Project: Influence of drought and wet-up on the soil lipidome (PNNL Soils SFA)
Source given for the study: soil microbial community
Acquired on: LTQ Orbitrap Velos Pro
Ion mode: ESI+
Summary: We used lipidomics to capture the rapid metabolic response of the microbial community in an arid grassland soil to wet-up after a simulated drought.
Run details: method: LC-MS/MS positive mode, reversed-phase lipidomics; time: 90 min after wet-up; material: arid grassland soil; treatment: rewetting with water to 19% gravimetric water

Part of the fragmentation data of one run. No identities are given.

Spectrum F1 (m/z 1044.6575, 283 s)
661.4185 100
643.4567 35
1026.7190 30
675.4493 9
592.4613 6
879.6824 5
1027.6747 4
662.0950 3
679.5563 3

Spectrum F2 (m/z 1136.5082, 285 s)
327.0176 100
603.2383 97
517.1768 95
431.1442 94
413.0264 92
689.2423 70
345.1840 68
499.1869 66
671.2238 64
241.0384 64
757.3516 59
585.3038 49
584.5986 44
670.6072 38
1119.4875 34
1118.6324 34
775.4232 34
843.3348 29
861.3537 24
498.0276 20
929.3404 17
259.0384 15
842.6334 14
756.3763 13
582.9739 13
947.3851 9
669.2980 8
1101.3180 7
325.9253 7
928.6830 6
1015.2493 6
755.2471 6
840.8491 4
1120.1589 4
535.5135 4
1033.6260 4

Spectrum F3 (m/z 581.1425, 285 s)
563.3737 100
562.4018 27
545.3505 22
513.3325 22
564.3141 14
549.2819 6
495.2816 6
521.2877 6
525.1973 5
497.4370 5
546.3093 5
544.5147 5
523.3436 4
479.4228 4
493.3171 4
511.3155 4
537.3698 4
457.3374 4
512.3591 4
445.3075 3
536.4103 3
505.3993 3
527.4057 3

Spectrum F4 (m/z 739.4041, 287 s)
721.4675 100
671.4175 87
599.3455 45
683.4125 27
703.4660 25
581.3469 19
720.5398 16
665.3487 11
637.5189 10
653.4128 9
670.6773 9
722.4838 6
702.7708 6
711.3807 5
681.4425 5
619.3862 5
275.1365 5
563.3539 5
655.4773 5
235.0963 5
345.2274 4
695.4524 4
667.4809 4
679.3994 4
359.1997 3
635.2953 3
707.5665 3
677.5131 3
669.5385 3
647.3392 3
636.8730 3
319.2109 3
363.1738 3

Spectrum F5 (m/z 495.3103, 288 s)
477.2625 100
459.2841 14
467.2719 12
439.2487 10
411.2429 6
393.2358 5
427.2944 5
449.3255 4
396.2001 4
341.2028 3
343.1511 3
437.3014 3

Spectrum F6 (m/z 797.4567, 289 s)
779.4325 100
421.2681 28
739.4311 15
761.4622 14
769.5130 12
780.6931 11
753.5302 7
737.3236 6
765.4028 6
721.4248 6
729.4661 5
695.3300 4
711.3191 4
741.4354 4
728.4318 4
703.4249 4
735.4278 4
684.4610 4
752.4992 3
743.4783 3

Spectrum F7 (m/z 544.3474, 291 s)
445.2823 100
516.3681 69
499.3222 19
526.3719 15
346.2353 10
397.2433 9
473.2539 8
417.2855 5
445.8853 4
455.2769 3
298.2043 3

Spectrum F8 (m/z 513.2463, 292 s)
495.2335 100
335.1551 45
349.1518 29
153.0249 13
331.1366 11
171.0284 11
147.0426 10
317.1402 9
299.1192 8
477.2760 7
313.1130 6

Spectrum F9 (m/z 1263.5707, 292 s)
1245.7090 100
1231.7576 42
1227.6506 30
1219.8005 24
1194.4375 13
1244.8812 11
1195.7842 11
327.1594 10
1246.5242 9
1188.7098 9
859.3542 9
763.5839 9
1179.7400 9
1161.7064 8
1214.8837 8
1185.3149 8
893.6111 8
989.6333 7
947.6775 7
901.7060 7
1131.4561 7
832.2850 7
629.3393 7
793.3098 7
1201.6873 7
549.2825 6
779.7059 6
410.2161 6
966.5883 6
1080.8033 6
721.5430 6
1075.7017 6
915.5447 6
971.6632 6
1143.6667 6
1216.8134 6

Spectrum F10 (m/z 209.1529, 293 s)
191.0382 100
151.0912 20
153.0009 14
167.1675 12
163.1666 12
147.1433 8
135.0065 8
133.1240 8
173.1022 7
181.1529 6
165.1299 6
127.1267 5
149.1421 5
123.1193 4
121.1317 3
176.8829 3
192.9436 3

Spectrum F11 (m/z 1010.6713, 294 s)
627.4609 100
992.7168 38
1010.6641 26
609.4449 25
879.6423 7
558.4512 5
645.5057 4
993.7095 4
861.6041 3

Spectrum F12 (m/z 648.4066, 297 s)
535.3405 100
620.4507 41
630.4496 22
422.2849 22
563.3826 21
572.4124 14
603.4760 13
631.4464 11
309.1550 9
507.4753 5
450.2265 4
404.2789 4
613.3871 3
612.4016 3

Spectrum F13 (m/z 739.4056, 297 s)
251.0907 100
739.4039 54
179.0334 19
275.1274 15
327.1945 13
345.2050 12
291.1219 9
235.0956 9
293.1374 9
223.0964 9
343.1887 9
301.1430 7
581.2756 6
359.1837 6
295.1526 6
307.1522 6
289.1414 6
239.0904 6
219.0644 5
217.0853 5
599.2855 5
563.2636 5
721.4090 5
703.3893 4
221.0810 4
237.0759 4
233.0810 4
247.0965 4
277.1432 4
305.1380 4
325.1769 4
361.1973 4
287.1265 4
167.0337 4
207.0640 3
261.1474 3

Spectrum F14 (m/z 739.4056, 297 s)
721.4798 100
671.4294 59
599.3651 25
703.4835 20
683.4338 19
720.5189 18
581.3606 12
637.4331 8
670.6778 8
653.4397 8
722.5164 7
665.4127 6
619.4014 5
681.4884 5
655.4224 5
707.5350 4
702.6102 4
563.3580 4
669.4019 4
651.5295 3
679.4414 3
663.4624 3
345.3201 3
695.4893 3

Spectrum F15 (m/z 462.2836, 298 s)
401.2374 100
445.2489 99
444.3405 34
426.2754 4
427.3554 3

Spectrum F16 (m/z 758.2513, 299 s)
600.1466 100
515.0574 15
713.2300 15
628.1413 8
532.0844 5

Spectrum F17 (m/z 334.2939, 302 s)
316.1815 100
242.1503 57
286.2969 34
266.0683 30
290.1923 27
250.1008 16
265.1212 15
317.2321 15
278.1628 14
166.1387 13
288.2105 9
246.2361 9
249.1572 8
276.2042 7
254.2863 7
306.2117 6
298.2110 5
302.0751 5
210.0954 5
315.2068 5
272.3253 4
264.1279 4
208.9847 4
112.1179 4
277.1816 3
218.1151 3

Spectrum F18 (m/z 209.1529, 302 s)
191.1224 100
152.9941 43
151.1468 15
134.9972 11
149.1777 10
163.1391 9
123.0477 8
180.9240 5
99.0961 5
192.0407 4
81.0973 3
96.0836 3

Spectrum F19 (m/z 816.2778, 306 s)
563.1119 100
309.0170 82
399.0641 32
427.0787 24
798.4308 23
291.0132 23
681.1015 14
545.2378 11
426.2802 7
381.1110 7
653.0505 6
788.6716 5
703.5045 4
517.2373 4
561.7800 3

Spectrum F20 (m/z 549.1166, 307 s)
549.1170 100
521.2538 5
521.1209 1
400.0924 1

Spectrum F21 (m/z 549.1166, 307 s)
531.3553 100
530.3594 38
481.3772 20
513.4021 15
521.2910 12
532.3441 10
463.3056 7
493.3499 7
503.4153 7
429.3395 7
491.3324 7
505.3829 6
522.2092 6
461.3257 5
489.2547 5
447.2985 5
480.3321 5
479.5056 4
512.3675 4
465.3517 4

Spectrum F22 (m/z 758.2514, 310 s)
600.1468 100
515.0573 15
713.2303 13
628.1414 8
532.0840 5

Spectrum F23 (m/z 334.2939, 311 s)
242.2882 100
286.1809 70
316.2832 57
290.2544 34
278.1058 12
166.0486 12
266.2233 12
317.1927 9
306.1420 7
254.2270 7
246.1487 6
298.2650 6
272.2236 5
249.1342 5
264.0953 4
209.1025 3

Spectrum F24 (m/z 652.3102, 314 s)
565.2023 100
467.0989 59
495.2111 56
449.1865 53
477.2372 47
309.0526 44
537.2000 36
379.0321 27
634.4276 22
563.9401 10
406.9626 9
494.4439 8
635.4428 8
633.5006 6
536.2883 6
547.1631 6
290.8373 5

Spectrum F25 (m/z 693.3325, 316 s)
675.4382 100
625.4003 27
637.3582 20
674.5101 18
676.4840 11
657.4670 11
567.3690 10
623.3734 8
605.4360 6
649.4937 5
665.5615 5
633.4055 5
635.4344 5
661.2901 4
609.3956 4
607.4832 4
591.4394 4
624.3701 4
664.4843 4
579.3813 3
619.5295 3
580.4653 3
648.5294 3
291.2256 3
553.3240 3
569.4564 3

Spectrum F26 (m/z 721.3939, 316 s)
703.4034 100
653.3473 67
581.2463 56
665.3450 40
637.3525 18
685.4468 14
702.3942 13
619.3489 12
704.3864 7
652.4975 6
569.2775 5
677.4199 5
693.4626 5
663.4000 5
635.4094 4
597.2277 4
607.4281 4
692.5870 4
651.3611 4
495.3174 4
563.3193 3
675.4003 3
661.3631 3
601.2858 3

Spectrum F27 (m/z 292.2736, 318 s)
243.1686 100
273.1868 35
122.0045 16
123.0963 8
242.1907 7
244.1745 6

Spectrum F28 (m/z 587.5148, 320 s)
569.3798 100
298.2117 58
419.3325 28
272.2490 23
290.2174 17
316.2518 17
342.2664 15
551.3914 15
568.5026 15
570.4034 14
543.4769 12
242.2243 12
527.3698 10
297.2051 9
529.3901 8
519.3254 8
299.2006 8
501.1132 8
418.3315 7
420.4092 7

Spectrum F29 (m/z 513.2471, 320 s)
495.2322 100
335.1719 43
349.1129 33
477.2936 17
317.1361 6
445.1899 6
147.0552 6
171.0154 5
153.0237 5
442.2626 5
299.1692 4
331.1800 3

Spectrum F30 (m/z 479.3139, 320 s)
461.2953 100
395.3054 13
423.2716 10
421.2823 10
341.2276 8
443.3330 7
411.2715 7
433.2990 6
371.2798 6
377.2582 5
343.2046 5
451.4422 5
357.2127 4
397.1995 4
462.2519 4
405.2627 4
409.2581 4

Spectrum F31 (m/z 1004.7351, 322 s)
986.6713 100
972.6670 42
987.6880 41
891.5673 25
973.6840 19
976.7050 17
290.2274 12
892.6451 10
705.5236 8
959.7499 7
977.6544 7
968.6996 5
661.4650 5
818.6718 5
744.6138 4
592.3723 4
820.5645 4
969.6559 4
960.6690 4
706.5411 4
707.6001 3
663.5095 3
778.6594 3
835.5897 3

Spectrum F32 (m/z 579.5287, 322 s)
561.3425 100
511.3612 22
562.3329 19
543.3945 18
291.2225 14
290.2351 13
523.3940 8
519.2988 8
521.3367 7
477.3579 7
495.4337 6
544.3239 6
493.2985 6
535.4059 6
533.3566 5
491.3412 4
547.4205 4
292.2227 4
509.3633 4
551.3487 4
443.3284 3
570.7805 3

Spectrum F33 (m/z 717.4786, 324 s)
688.5690 100
603.4931 92
689.4957 48
604.4281 41
671.4435 37
602.7031 26
698.4990 24
672.5131 21
699.4846 18
617.5009 17
490.3997 14
553.4728 12
687.7663 9
558.4405 9
618.5636 7
454.4008 7
489.3967 7
491.3553 5
631.4574 5
575.5396 4
554.4986 4
453.3888 4
559.4440 4
552.5109 4
504.4036 3
616.5696 3

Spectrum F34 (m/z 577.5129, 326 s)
290.2685 100
542.2523 74
288.2526 27
147.0438 10
309.1843 8
401.1939 7
521.2540 5
524.2448 5
109.1006 4
135.1166 4
289.2577 3
457.2582 3

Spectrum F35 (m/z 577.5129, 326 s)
290.2612 100
559.3807 21
288.2411 13
560.2963 10
542.3208 8
509.3316 4
521.3013 4
541.3709 4

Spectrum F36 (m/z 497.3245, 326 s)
109.1007 100
497.3285 94
479.3155 83
461.3045 65
147.0801 45
413.2674 37
135.1165 23
395.2564 23
343.1896 17
171.1011 14
377.2444 13
411.2510 12
153.0906 12
423.2513 12
163.0751 12
123.1163 12
339.1943 11
121.1007 10
133.1008 10
443.2934 9
289.1428 9
107.0852 8
355.1904 8
405.2420 8
327.1943 8
239.0909 8
451.3216 8
341.1740 8
111.0800 7
315.1943 7
409.2395 7
393.2369 7
433.3091 7
95.0849 7
353.2114 7
287.1274 7

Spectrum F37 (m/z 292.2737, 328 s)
243.1829 100
273.1941 42
122.0975 15
242.2168 13
244.2710 12
123.0854 7
274.2285 5
255.2352 5
118.1200 4

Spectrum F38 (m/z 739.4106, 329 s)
711.4430 100
640.4008 67
721.4714 65
694.4003 46
493.3019 40
592.4421 29
547.3644 15
720.6269 12
671.4272 12
465.3638 10
394.2481 9
595.3107 7
683.4189 7
703.4890 6
620.4213 6
363.1784 5
599.4496 5
668.4432 4
223.0548 4
448.3312 4
637.4007 4
712.1260 3

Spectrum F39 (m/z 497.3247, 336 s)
461.3040 100
109.1007 92
479.3150 83
147.0800 82
497.3279 73
171.1010 38
395.2566 30
411.2515 28
135.1164 27
123.1164 24
343.1893 23
355.1899 23
413.2672 23
377.2455 23
153.0907 22
111.0799 18
423.2515 17
287.1271 16
327.1944 16
393.2404 15
129.0540 14
339.1936 14
325.1792 13
107.0851 13
163.0748 12
239.0904 12
405.2404 11
289.1418 10
275.1276 10
443.2921 10
133.1008 10
95.0850 10
137.1321 9
271.1314 9
353.2423 9
429.2617 9

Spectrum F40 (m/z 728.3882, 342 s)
657.3221 100
439.3212 97
710.4266 86
629.2913 73
700.3452 59
558.2750 55
536.3075 52
346.1118 50
465.2664 37
488.2051 36
601.3124 32
683.3817 29
340.2086 27
459.2320 25
411.3415 21
389.1342 19
615.2996 17
383.2741 17
709.5317 16
530.2526 15
417.1272 15
584.2638 13
516.2421 13
711.3978 12
366.2236 11
318.0988 10
241.1609 6
218.9138 6
682.7604 6
312.1426 6
272.9423 5
290.0696 5
660.3646 5
692.4344 5
684.4664 4
510.3407 4
